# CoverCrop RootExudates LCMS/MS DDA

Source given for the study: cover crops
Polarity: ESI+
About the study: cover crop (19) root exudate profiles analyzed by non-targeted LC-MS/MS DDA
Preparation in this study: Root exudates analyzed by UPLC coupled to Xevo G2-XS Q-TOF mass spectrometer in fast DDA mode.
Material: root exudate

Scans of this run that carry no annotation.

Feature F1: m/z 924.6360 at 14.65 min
924.639 <999>
880.483 <43>
841.304 <41>
802.909 <41>
776.867 <60>
736.177 <81>
667.432 <50>
640.747 <54>
598.342 <56>
515.407 <45>
513.264 <54>
501.054 <39>
254.152 <93>
230.047 <37>

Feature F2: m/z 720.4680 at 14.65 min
699.922 <461>
676.160 <512>
675.485 <999>
590.482 <512>
588.509 <512>
570.898 <615>
483.865 <563>
467.005 <487>
425.010 <512>
283.301 <461>
268.269 <512>
250.221 <461>
230.137 <563>
228.209 <615>
177.108 <512>

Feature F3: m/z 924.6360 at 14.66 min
924.642 <999>
903.600 <251>
853.775 <126>
848.789 <93>
841.866 <88>
832.522 <84>
757.468 <214>
693.452 <112>
669.680 <98>
585.257 <93>
435.328 <149>
342.168 <98>
307.157 <98>
298.753 <88>
285.159 <293>
271.188 <121>
170.980 <116>

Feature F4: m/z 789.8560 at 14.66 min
789.848 <999>
783.519 <130>
775.376 <75>
774.988 <123>
773.574 <68>
745.033 <82>
743.485 <62>
738.149 <79>
734.488 <75>
597.564 <75>
594.404 <126>
587.141 <72>
547.467 <103>
474.704 <62>
310.290 <82>
301.084 <62>
197.121 <75>
59.066 <75>

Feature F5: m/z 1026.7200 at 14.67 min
1026.731 <999>
1007.609 <83>
991.872 <92>
983.667 <114>
947.736 <96>
743.030 <92>
721.206 <88>
675.130 <110>
621.910 <158>
343.038 <83>
116.114 <140>

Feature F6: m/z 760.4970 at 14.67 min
760.506 <999>
623.583 <87>
605.775 <79>
559.498 <99>
506.118 <73>
504.111 <96>
357.078 <61>
357.055 <64>
355.066 <180>
283.057 <189>
283.050 <125>
282.060 <79>
236.128 <105>
222.079 <105>
221.085 <198>
219.161 <61>
149.071 <175>
59.048 <70>

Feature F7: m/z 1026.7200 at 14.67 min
1025.098 <610>
1024.769 <999>
1022.020 <527>
986.957 <500>
868.248 <610>
814.903 <555>
783.718 <500>
313.021 <555>
283.925 <666>

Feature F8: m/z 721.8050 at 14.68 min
686.565 <500>
681.977 <357>
677.514 <410>
675.438 <678>
634.152 <374>
549.366 <357>
487.463 <713>
423.312 <392>
302.177 <374>
284.219 <481>
263.106 <999>
251.187 <535>
233.172 <464>
175.130 <321>
159.146 <785>

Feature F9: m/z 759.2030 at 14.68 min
745.862 <374>
643.093 <235>
594.917 <235>
547.328 <330>
504.124 <365>
430.104 <999>
429.115 <217>
415.045 <243>
371.106 <461>
355.073 <601>
334.355 <252>
283.057 <217>
282.055 <361>
281.059 <238>
281.047 <374>
281.037 <374>
147.067 <278>
95.085 <287>

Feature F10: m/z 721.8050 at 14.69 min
721.795 <999>
706.471 <153>
690.928 <215>
689.990 <208>
683.601 <139>
674.481 <208>
633.990 <167>
624.629 <160>
620.355 <243>
341.076 <125>
289.229 <132>
285.105 <167>
267.016 <125>
173.147 <139>
145.131 <402>

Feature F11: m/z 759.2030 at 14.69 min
744.568 <850>
704.268 <307>
609.395 <245>
552.954 <237>
504.092 <324>
503.121 <315>
446.119 <502>
431.278 <298>
430.100 <570>
430.087 <377>
429.093 <403>
381.246 <237>
356.070 <613>
355.073 <307>
283.063 <456>
281.051 <999>
267.001 <403>
223.070 <307>

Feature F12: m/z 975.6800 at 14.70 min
975.683 <999>
934.498 <177>
813.001 <77>
721.810 <39>
371.219 <42>

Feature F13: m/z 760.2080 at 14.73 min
760.214 <543>
673.101 <333>
506.115 <347>
505.112 <408>
445.117 <353>
431.091 <999>
429.098 <372>
417.040 <527>
372.104 <487>
357.082 <394>
355.088 <340>
355.066 <625>
297.083 <319>
284.049 <734>
282.062 <479>
282.051 <398>
281.056 <454>
59.056 <319>

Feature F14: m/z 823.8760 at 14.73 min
823.877 <999>
809.217 <59>
795.530 <50>
778.654 <56>
742.966 <112>
693.458 <59>
666.468 <59>
644.113 <56>
578.833 <50>
554.873 <98>
551.005 <103>
502.280 <84>
341.353 <92>
252.155 <106>
242.218 <159>
228.207 <53>

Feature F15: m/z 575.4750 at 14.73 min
564.504 <577>
549.300 <999>
538.406 <599>
532.272 <444>
419.271 <511>

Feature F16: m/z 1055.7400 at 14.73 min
1055.730 <999>
1053.777 <37>
1040.245 <27>
1036.193 <25>
882.451 <27>
835.630 <25>
829.927 <27>
774.833 <37>
695.328 <27>
559.525 <59>
507.156 <30>
371.101 <27>
351.221 <53>
225.878 <38>
208.105 <30>
154.108 <33>

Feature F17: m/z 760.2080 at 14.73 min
509.728 <328>
505.118 <397>
504.130 <366>
490.831 <177>
431.088 <537>
416.049 <177>
372.115 <183>
371.102 <892>
357.078 <226>
356.078 <460>
356.069 <188>
355.063 <639>
341.033 <502>
341.019 <328>
283.042 <306>
282.057 <365>
281.064 <419>
281.049 <999>

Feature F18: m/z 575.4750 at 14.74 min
555.424 <757>
459.360 <727>
217.162 <575>
196.951 <999>

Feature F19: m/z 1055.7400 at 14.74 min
984.873 <456>
910.623 <999>
886.854 <391>
832.757 <521>
757.269 <391>
692.459 <500>
559.511 <630>
553.296 <456>
539.281 <500>
519.434 <434>
448.235 <478>
374.236 <434>

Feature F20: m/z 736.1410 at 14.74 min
736.141 <999>
700.571 <159>
695.625 <300>
692.434 <195>
691.533 <256>
515.465 <221>
311.332 <177>
303.186 <203>
187.055 <168>

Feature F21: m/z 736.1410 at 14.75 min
736.148 <999>
718.591 <112>
712.463 <107>
698.632 <102>
697.078 <225>
673.565 <96>
655.506 <118>
654.965 <214>
625.510 <139>
583.387 <155>
539.430 <128>
491.432 <144>
421.202 <128>
227.198 <107>
101.098 <107>
101.060 <134>

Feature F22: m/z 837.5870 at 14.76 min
819.788 <69>
756.912 <100>
619.442 <92>
560.523 <334>
559.513 <999>
461.738 <92>
400.199 <77>
115.084 <73>

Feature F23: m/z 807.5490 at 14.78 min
788.153 <370>
723.476 <370>
692.461 <333>
671.441 <352>
669.944 <444>
621.399 <370>
496.805 <333>
479.071 <333>
475.706 <389>
298.233 <426>
238.179 <333>
230.145 <333>
211.148 <389>
179.112 <444>
117.095 <999>

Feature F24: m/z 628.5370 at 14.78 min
610.069 <891>
583.488 <675>
565.399 <540>
561.408 <648>
559.456 <486>
445.269 <648>
415.243 <648>
373.343 <999>
300.285 <540>
293.277 <486>
265.164 <783>
164.147 <513>
157.083 <648>
133.089 <783>
133.084 <540>

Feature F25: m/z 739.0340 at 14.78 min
712.157 <833>
711.796 <666>
640.144 <333>
611.020 <389>
609.137 <999>
579.375 <333>
502.308 <721>
434.278 <333>
375.243 <389>
285.134 <425>
276.169 <333>
265.201 <370>

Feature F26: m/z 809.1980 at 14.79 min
809.199 <999>
794.070 <70>
792.661 <84>
787.151 <165>
737.614 <176>
719.483 <88>
672.307 <128>
588.216 <95>
585.440 <84>
540.127 <113>
539.316 <88>
501.909 <81>
477.313 <106>
379.231 <73>
341.347 <91>
332.115 <88>
291.208 <113>
125.132 <194>

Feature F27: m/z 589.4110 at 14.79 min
544.406 <612>
475.845 <237>
427.073 <287>
359.968 <312>
324.025 <999>
320.170 <312>
301.110 <300>
255.231 <250>
219.187 <637>
177.166 <275>
125.095 <362>
106.064 <225>

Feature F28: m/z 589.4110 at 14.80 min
579.433 <938>
513.272 <666>
511.397 <878>
489.855 <545>
445.406 <787>
381.114 <545>
340.322 <636>
306.249 <726>
232.132 <606>
205.118 <726>
149.064 <545>
133.083 <999>

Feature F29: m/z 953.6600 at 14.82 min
953.671 <384>
953.649 <999>
946.474 <68>
879.008 <71>
857.170 <61>
817.360 <112>
754.848 <74>
675.893 <61>
671.900 <112>
628.451 <68>
281.186 <135>
281.172 <68>

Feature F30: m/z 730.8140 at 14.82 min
730.824 <999>
691.221 <39>
686.230 <32>
600.511 <32>
357.150 <47>
200.949 <39>
117.083 <63>

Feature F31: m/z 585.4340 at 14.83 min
568.492 <524>
549.375 <449>
446.281 <649>
432.157 <449>
375.207 <500>
344.053 <449>
337.236 <449>
271.198 <824>
257.040 <599>
252.999 <449>
225.041 <524>
163.150 <774>
133.080 <999>

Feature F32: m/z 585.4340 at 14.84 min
579.401 <749>
545.443 <749>
544.448 <791>
472.247 <749>
468.315 <916>
405.244 <749>
390.004 <999>
379.183 <749>
328.285 <791>
133.086 <833>
90.060 <875>
89.060 <833>
89.053 <958>

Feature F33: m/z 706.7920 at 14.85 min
663.470 <999>
662.442 <392>
661.647 <451>
652.084 <392>
629.764 <470>
616.423 <451>
537.817 <451>
524.393 <646>
297.208 <470>
296.247 <979>
277.012 <392>
273.202 <411>
233.189 <725>
175.127 <372>
147.114 <470>

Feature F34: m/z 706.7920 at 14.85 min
672.694 <442>
663.456 <999>
651.872 <321>
645.115 <509>
592.083 <375>
588.437 <295>
563.566 <589>
527.868 <281>
521.357 <308>
501.324 <321>
495.271 <335>
447.323 <402>
433.194 <295>
425.317 <348>
351.006 <348>
290.951 <268>
226.953 <295>
149.091 <415>

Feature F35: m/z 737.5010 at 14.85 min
737.507 <999>
693.032 <117>
641.030 <97>
586.615 <102>
563.377 <136>
540.364 <170>
511.358 <92>
510.340 <97>
474.882 <97>
453.307 <97>
400.274 <92>
370.805 <141>
270.244 <92>
263.179 <97>
255.234 <88>
211.989 <102>
209.135 <535>
74.101 <190>

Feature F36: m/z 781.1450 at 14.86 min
781.152 <999>
746.541 <87>
745.565 <60>
741.491 <78>
736.444 <60>
698.974 <87>
697.659 <93>
691.954 <60>
591.359 <63>
585.819 <93>
507.105 <114>
496.815 <57>
407.762 <63>
295.178 <66>
284.270 <72>
207.008 <63>
139.920 <66>
99.076 <75>

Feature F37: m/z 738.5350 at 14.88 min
711.837 <794>
711.457 <999>
706.485 <279>
702.450 <294>
700.421 <411>
699.968 <529>
698.434 <294>
685.629 <265>
529.234 <411>
526.348 <294>
494.378 <353>
429.251 <353>
377.986 <279>
260.933 <544>
186.123 <485>
175.140 <632>
108.062 <294>

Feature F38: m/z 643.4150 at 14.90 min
545.474 <469>
530.409 <428>
526.239 <999>
395.216 <489>
371.248 <408>
292.267 <367>
291.192 <428>
133.081 <367>
89.060 <367>

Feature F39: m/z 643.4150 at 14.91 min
643.413 <999>
582.535 <118>
569.650 <123>
426.453 <93>
334.945 <89>
262.121 <231>
248.166 <98>
185.132 <128>

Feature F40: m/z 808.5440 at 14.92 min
793.744 <565>
780.178 <565>
779.870 <999>
727.953 <435>
701.989 <456>
599.804 <674>
535.346 <543>
514.370 <413>
414.317 <435>
299.081 <435>
239.247 <521>
225.258 <717>
57.069 <391>

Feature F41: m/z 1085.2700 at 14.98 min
963.989 <628>
880.556 <942>
877.084 <571>
872.255 <571>
809.584 <999>
715.014 <514>
593.192 <571>

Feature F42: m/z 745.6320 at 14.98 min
719.477 <545>
662.495 <500>
627.562 <409>
601.360 <590>
588.408 <590>
579.627 <999>
565.080 <545>
552.201 <409>
528.329 <931>
520.453 <590>
517.389 <409>
504.312 <409>
213.008 <409>
185.116 <795>
89.059 <431>

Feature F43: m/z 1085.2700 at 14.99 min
1085.257 <999>
1038.719 <51>
943.364 <51>
938.324 <69>
862.605 <46>
251.126 <51>
232.096 <54>

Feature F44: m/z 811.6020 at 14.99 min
811.603 <999>
793.723 <42>
783.544 <44>
778.510 <46>
770.690 <85>
740.065 <59>
730.810 <72>
728.524 <70>
699.470 <49>
660.131 <44>
642.932 <55>
590.866 <42>
537.137 <63>
476.097 <61>
457.857 <53>
447.306 <144>
430.213 <40>
293.860 <49>

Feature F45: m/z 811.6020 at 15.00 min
811.591 <999>
796.460 <99>
727.485 <62>
690.558 <49>
680.577 <49>
671.035 <59>
634.103 <158>
599.500 <47>
545.373 <44>
533.377 <52>
387.330 <96>
300.050 <49>
224.133 <44>
173.111 <49>
122.954 <44>

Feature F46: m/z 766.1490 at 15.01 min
766.158 <999>
703.709 <90>
672.144 <81>
653.434 <56>
548.417 <106>
537.983 <56>
522.539 <62>
519.339 <56>
509.110 <81>
434.321 <143>
415.186 <56>
319.957 <90>
283.259 <68>
223.085 <96>

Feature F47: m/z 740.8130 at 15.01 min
740.821 <999>
738.506 <68>
724.787 <56>
722.530 <118>
712.513 <97>
697.409 <53>
676.454 <68>
641.328 <65>
639.424 <71>
380.210 <97>
355.072 <53>
281.060 <360>
265.156 <109>
223.072 <74>

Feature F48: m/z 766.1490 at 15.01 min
725.528 <891>
670.946 <891>
578.525 <540>
555.245 <648>
547.293 <648>
509.079 <864>
504.255 <594>
467.399 <783>
419.036 <621>
415.030 <594>
412.110 <594>
403.260 <621>
382.975 <513>
339.149 <999>
281.055 <702>
273.189 <675>
240.234 <594>
117.093 <567>

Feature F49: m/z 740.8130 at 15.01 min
740.822 <999>
723.581 <81>
707.463 <57>
679.480 <63>
641.325 <81>
629.081 <57>
611.618 <97>
429.096 <70>
365.911 <65>
355.073 <65>
354.037 <47>
341.020 <81>
313.042 <55>
282.067 <78>
282.056 <68>
281.053 <110>
147.079 <91>
111.116 <50>

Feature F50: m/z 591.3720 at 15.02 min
572.801 <666>
547.996 <777>
547.143 <666>
545.338 <740>
535.386 <666>
491.260 <999>
440.089 <703>
425.269 <777>
417.344 <962>
391.393 <925>
389.254 <740>
360.326 <962>
354.121 <666>
332.957 <703>
268.310 <703>

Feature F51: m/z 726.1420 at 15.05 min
699.534 <331>
686.444 <513>
685.443 <999>
685.406 <162>
680.322 <169>
563.380 <337>
559.290 <135>
535.361 <122>
468.530 <284>
466.329 <128>
421.921 <122>
385.181 <142>
342.030 <135>
303.085 <216>
175.131 <122>
157.107 <229>
133.083 <162>
101.055 <135>

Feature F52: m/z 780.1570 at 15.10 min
733.469 <734>
721.544 <449>
717.636 <367>
698.488 <632>
696.589 <571>
641.789 <999>
619.417 <714>
499.067 <387>
290.844 <367>
281.109 <591>

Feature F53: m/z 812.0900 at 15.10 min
812.099 <999>
789.190 <83>
766.652 <58>
760.855 <102>
737.485 <46>
727.516 <56>
697.437 <68>
674.447 <54>
577.480 <44>
571.540 <44>
555.376 <68>
507.333 <51>
430.100 <51>
302.077 <93>
299.193 <46>
260.938 <49>
157.103 <66>
102.106 <278>

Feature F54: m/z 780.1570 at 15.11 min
780.147 <999>
765.149 <74>
764.990 <102>
745.463 <78>
709.901 <98>
594.224 <106>
562.101 <82>
561.477 <82>
523.266 <82>
448.343 <74>
441.055 <110>
419.012 <74>
403.347 <188>
298.745 <78>
175.135 <78>

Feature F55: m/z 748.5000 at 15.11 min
748.504 <999>
730.819 <158>
703.711 <177>
702.423 <256>
679.850 <145>
641.945 <131>
510.928 <164>
503.318 <131>
496.825 <158>
490.319 <151>
459.300 <191>
444.520 <204>
443.267 <125>
364.180 <131>
361.226 <145>
341.924 <177>
289.143 <125>
229.059 <151>

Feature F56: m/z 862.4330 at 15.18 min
815.543 <315>
761.427 <315>
527.768 <368>
524.161 <526>
509.907 <368>
408.303 <999>
369.188 <403>
343.051 <386>
110.039 <526>

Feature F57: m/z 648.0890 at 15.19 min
640.235 <529>
635.849 <676>
627.427 <676>
603.262 <588>
602.504 <617>
570.386 <529>
568.742 <588>
561.924 <588>
559.541 <999>
517.291 <588>
283.267 <999>
269.243 <617>
256.244 <911>
228.205 <793>
209.075 <529>
159.120 <705>
74.095 <705>

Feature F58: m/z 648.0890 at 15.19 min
636.548 <953>
631.539 <441>
619.875 <627>
519.261 <651>
502.119 <999>
406.802 <441>
365.661 <697>
284.266 <418>
283.257 <465>
269.256 <744>

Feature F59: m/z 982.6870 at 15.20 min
951.256 <301>
915.712 <999>
903.205 <460>
816.253 <301>
778.011 <365>
643.636 <285>
616.421 <333>
430.096 <333>
371.109 <635>
117.085 <285>

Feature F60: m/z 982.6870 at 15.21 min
982.701 <999>
914.657 <252>
895.557 <414>
859.943 <262>
836.351 <212>
781.841 <252>
748.482 <283>
645.398 <333>
642.552 <232>
634.226 <202>
356.072 <222>

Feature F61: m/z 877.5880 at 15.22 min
877.597 <999>
833.780 <73>
814.954 <53>
803.760 <96>
801.505 <73>
776.123 <58>
752.926 <53>
718.862 <56>
708.395 <67>
678.088 <58>
674.698 <140>
553.850 <61>
517.827 <53>
402.047 <53>
341.329 <53>

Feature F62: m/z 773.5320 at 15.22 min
738.504 <641>
671.999 <487>
656.527 <564>
638.831 <461>
541.359 <461>
503.315 <717>
461.182 <999>
425.262 <999>
374.227 <846>
338.188 <769>
337.216 <512>
264.187 <512>
260.096 <487>
165.106 <717>

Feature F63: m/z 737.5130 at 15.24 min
737.507 <999>
714.962 <383>
710.416 <181>
701.535 <191>
696.557 <272>
649.412 <191>
603.454 <463>
585.458 <191>
529.816 <211>
495.810 <211>
492.329 <312>
429.422 <755>
409.261 <262>
351.697 <252>
272.178 <191>
117.096 <322>

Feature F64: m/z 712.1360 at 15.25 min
699.093 <638>
696.696 <999>
680.561 <555>
677.308 <583>
675.567 <749>
380.034 <611>
304.287 <611>
301.082 <749>

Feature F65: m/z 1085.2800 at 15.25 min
933.957 <633>
809.732 <733>
684.360 <866>
614.900 <832>
485.066 <699>
463.187 <932>
307.211 <999>
289.200 <666>

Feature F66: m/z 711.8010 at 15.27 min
711.803 <999>
674.558 <91>
671.421 <201>
651.344 <86>
643.990 <96>
610.716 <86>
543.352 <302>
519.370 <101>
505.324 <96>
467.376 <86>
370.270 <91>
266.140 <86>
247.158 <182>
243.959 <350>

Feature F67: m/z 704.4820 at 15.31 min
645.651 <524>
601.216 <475>
563.520 <549>
563.499 <475>
562.852 <599>
509.146 <824>
449.293 <699>
422.274 <450>
393.990 <999>
369.385 <824>
165.168 <524>

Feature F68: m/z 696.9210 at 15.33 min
680.192 <488>
674.829 <466>
666.044 <599>
656.951 <999>
532.903 <444>
532.374 <533>
393.366 <666>
329.203 <555>
311.289 <400>
308.912 <400>
291.234 <511>
262.227 <466>

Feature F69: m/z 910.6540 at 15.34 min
889.618 <276>
875.730 <250>
795.550 <329>
627.079 <355>
601.436 <999>
572.917 <381>
431.102 <276>
430.099 <342>
330.983 <237>
233.176 <276>
222.084 <316>

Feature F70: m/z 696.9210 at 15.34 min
683.409 <485>
656.092 <309>
615.944 <279>
517.312 <397>
512.944 <264>
478.935 <279>
356.981 <338>
349.126 <426>
259.171 <999>

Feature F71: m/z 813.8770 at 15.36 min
813.883 <999>
764.524 <55>
714.929 <58>
714.508 <58>
557.495 <74>
552.869 <83>
519.671 <83>
418.331 <55>
417.949 <61>
401.711 <68>
323.189 <92>
211.078 <55>

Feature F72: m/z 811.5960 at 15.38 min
802.010 <541>
791.028 <437>
784.471 <437>
771.271 <416>
765.541 <999>
721.964 <645>
679.481 <791>
644.401 <562>
620.414 <416>
611.402 <396>
611.337 <583>
606.797 <437>
562.366 <603>
475.805 <396>
454.869 <437>
289.206 <500>
215.146 <375>
215.136 <771>

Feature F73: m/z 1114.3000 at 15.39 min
1071.606 <227>
1032.987 <201>
1029.323 <185>
919.330 <798>
877.594 <151>
799.220 <999>
547.212 <311>
302.072 <151>
117.100 <361>

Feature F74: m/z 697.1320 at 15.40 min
697.130 <999>
661.649 <46>
651.269 <51>
642.616 <53>
630.222 <131>
626.470 <49>
482.801 <56>
466.250 <46>
429.743 <65>
347.226 <44>
312.314 <46>
207.177 <99>
135.115 <44>
95.087 <68>
